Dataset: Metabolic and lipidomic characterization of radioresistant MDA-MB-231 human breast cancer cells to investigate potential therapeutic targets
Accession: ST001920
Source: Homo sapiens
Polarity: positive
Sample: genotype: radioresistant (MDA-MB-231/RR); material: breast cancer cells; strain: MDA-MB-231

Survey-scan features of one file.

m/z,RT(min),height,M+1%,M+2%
622.3,1.85,2.4e4,-,-
1041.8,1.85,2.3e4,-,-
809.4,1.85,2.3e4,-,-
685.1,1.85,2.3e4,-,-
756.5,1.85,2.2e4,-,-
504.5,1.86,3.4e4,-,-
782.6,1.86,2.7e4,-,-
565.3,1.86,2.4e4,-,-
584.7,1.86,2.2e4,-,-
734.8,1.86,2.1e4,-,-
831.2,1.86,3.1e4,68,-
986.4,1.86,2.6e4,-,-
614.8,1.86,2.6e4,-,-
596.5,1.86,2.1e4,-,-
639.5,1.86,2.1e4,-,-
794.2,1.86,2.0e4,-,-
824.7,1.86,2.6e4,-,-
702.9,1.86,2.2e4,-,-
1033.1,1.86,2.1e4,-,-
1087.9,1.86,2.0e4,-,-
815.1,1.86,3.6e4,-,-
762.5,1.86,3.5e4,-,-
797.0,1.86,2.4e4,-,-
986.6,1.86,2.3e4,-,-
676.9,1.86,2.1e4,-,-
639.1,1.86,2.1e4,-,-
522.7,1.86,2.0e4,-,-
578.2,1.87,4.5e4,-,-
986.4,1.87,2.6e4,-,-
832.2,1.87,2.4e4,-,-
1035.0,1.87,2.3e4,-,-
536.9,1.87,2.2e4,-,-
642.2,1.87,2.9e4,-,-
808.7,1.87,2.8e4,-,-
577.2,1.87,2.3e4,-,-
840.8,1.87,2.2e4,-,-
1169.4,1.87,2.2e4,-,-
766.4,1.87,2.1e4,-,-
746.5,1.87,3.5e4,-,-
1014.5,1.87,3.1e4,-,-
706.5,1.87,2.6e4,-,-
1037.1,1.87,2.3e4,87,-
622.3,1.87,2.1e4,-,-
734.5,1.87,3.1e4,73,-
752.4,1.87,2.7e4,-,-
627.7,1.87,2.1e4,-,-
1026.4,1.87,2.1e4,64,-
820.9,1.87,3.4e4,-,-
733.6,1.87,3.4e4,-,-
704.5,1.87,3.2e4,-,-
778.3,1.87,2.5e4,-,-
784.9,1.88,4.0e4,-,-
687.1,1.88,2.2e4,-,-
785.4,1.88,3.3e4,-,-
822.4,1.88,3.2e4,-,-
1168.3,1.88,2.5e4,-,-
734.2,1.88,2.3e4,-,-
809.9,1.88,2.1e4,-,-
600.6,1.88,2.0e4,-,-
777.2,1.88,2.3e4,-,-
631.2,1.88,2.1e4,-,-
757.9,1.88,2.1e4,-,-
594.1,1.88,3.8e4,-,-
985.3,1.88,3.7e4,-,-
532.1,1.88,3.5e4,-,-
782.6,1.88,2.7e4,-,-
598.9,1.88,2.5e4,59,-
707.5,1.88,2.2e4,-,-
585.1,1.88,3.3e4,-,-
641.2,1.88,3.1e4,59,-
579.6,1.88,3.0e4,-,-
1014.9,1.88,2.9e4,-,-
706.5,1.88,2.7e4,-,-
622.7,1.88,2.1e4,-,-
820.2,1.89,4.3e4,-,-
595.7,1.89,3.2e4,-,-
721.1,1.89,2.9e4,-,-
703.8,1.89,2.8e4,-,-
733.3,1.89,2.2e4,-,-
1168.8,1.89,2.1e4,-,-
643.2,1.89,2.0e4,-,-
609.9,1.89,3.6e4,-,-
563.4,1.89,3.3e4,-,-
523.0,1.89,2.1e4,-,-
593.7,1.89,3.3e4,-,-
815.8,1.89,2.8e4,-,-
718.4,1.89,2.7e4,57,-
703.6,1.89,3.1e4,-,-
720.8,1.89,2.8e4,-,-
1037.5,1.89,2.8e4,-,-
795.8,1.89,2.5e4,-,-
704.5,1.89,2.7e4,-,-
780.6,1.89,2.3e4,-,-
806.2,1.89,2.0e4,-,-
595.9,1.90,3.0e4,-,-
768.4,1.90,3.0e4,-,-
791.0,1.90,2.8e4,-,-
533.2,1.90,2.1e4,-,-
613.0,1.90,2.9e4,-,-
1157.1,1.90,2.6e4,-,-
